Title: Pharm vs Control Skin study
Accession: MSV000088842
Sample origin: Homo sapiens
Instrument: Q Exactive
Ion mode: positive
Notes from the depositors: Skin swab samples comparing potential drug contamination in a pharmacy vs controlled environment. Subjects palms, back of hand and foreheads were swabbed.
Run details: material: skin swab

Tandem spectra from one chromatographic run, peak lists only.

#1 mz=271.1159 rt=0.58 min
271.116 100
253.107 8
132.041 6
109.029 6
64.028 5

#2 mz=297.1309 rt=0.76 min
297.130 100
162.836 6
284.196 6
167.101 5
176.986 5

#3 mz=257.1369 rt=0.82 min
257.136 100
99.044 11
221.118 10
121.065 9
111.081 8
239.125 8
179.107 7
109.065 6
179.070 5
105.070 5

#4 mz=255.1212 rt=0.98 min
255.120 100
237.110 13
223.095 9
95.049 9
125.060 8
109.065 8
189.170 7
153.984 6
177.092 6
153.092 6

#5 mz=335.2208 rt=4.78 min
335.220 100
95.086 12
81.070 10
107.085 9
125.096 9
123.080 9
275.200 8
299.203 8
91.891 7
97.065 7
